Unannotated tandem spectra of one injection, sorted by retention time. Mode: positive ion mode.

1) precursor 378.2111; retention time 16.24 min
361.2189 / 90
360.2816 / 100
248.1168 / 46
157.0243 / 37
141.0516 / 45
123.1263 / 36
115.1269 / 54
113.0765 / 44
99.0481 / 56
97.0947 / 49

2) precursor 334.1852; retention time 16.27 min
317.1305 / 97
316.2833 / 100
274.1978 / 24
215.0592 / 36
171.1361 / 33
169.1445 / 44
157.0476 / 19
115.1577 / 20
109.0687 / 14
99.0647 / 25

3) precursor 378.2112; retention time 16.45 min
369.1610 / 26
361.1728 / 69
360.2675 / 100
248.1518 / 38
157.0497 / 43
141.1431 / 28
123.1400 / 28
115.0983 / 49
99.0540 / 52
97.0892 / 30

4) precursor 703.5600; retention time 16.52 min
685.6262 / 15
684.6014 / 5
186.0482 / 9
185.0499 / 29
184.0839 / 100

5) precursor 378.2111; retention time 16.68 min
361.2296 / 60
360.3274 / 100
343.2776 / 22
248.1671 / 32
157.1648 / 37
115.1350 / 49
113.1020 / 36
111.1238 / 23
101.0358 / 21
99.0459 / 57

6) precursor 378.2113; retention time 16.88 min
361.2028 / 56
360.3671 / 100
248.1425 / 29
157.1342 / 48
141.0923 / 32
115.0661 / 36
113.1319 / 31
111.1309 / 24
99.0025 / 38
97.1191 / 29

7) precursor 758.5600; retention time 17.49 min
758.5701 / 6
186.0774 / 10
185.0768 / 23
184.0730 / 100
124.9996 / 3

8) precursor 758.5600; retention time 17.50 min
699.5891 / 5
186.0712 / 8
185.0698 / 24
184.0503 / 100

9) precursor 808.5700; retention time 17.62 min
749.5237 / 10
748.5366 / 56
747.5615 / 12
624.5207 / 6
185.0386 / 17
184.0271 / 100

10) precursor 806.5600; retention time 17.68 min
747.5013 / 36
746.5983 / 100
745.8477 / 14
623.5844 / 5
622.5842 / 14
184.0762 / 22

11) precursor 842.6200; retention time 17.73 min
828.6731 / 5
825.3018 / 10
824.3766 / 8
805.5626 / 27
804.5792 / 100
784.6486 / 27
783.6226 / 18
782.6735 / 10
659.4106 / 6
600.3420 / 9

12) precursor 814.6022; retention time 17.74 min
779.6618 / 3
756.6037 / 46
755.6251 / 4
673.5864 / 28
629.5709 / 100
628.6080 / 16
627.6108 / 12
502.3918 / 5

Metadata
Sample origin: Homo sapiens
Mass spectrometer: LTQ Velos ETD
Method: LC-MS/MS lipidomics, positive mode
Material: blood plasma
Study: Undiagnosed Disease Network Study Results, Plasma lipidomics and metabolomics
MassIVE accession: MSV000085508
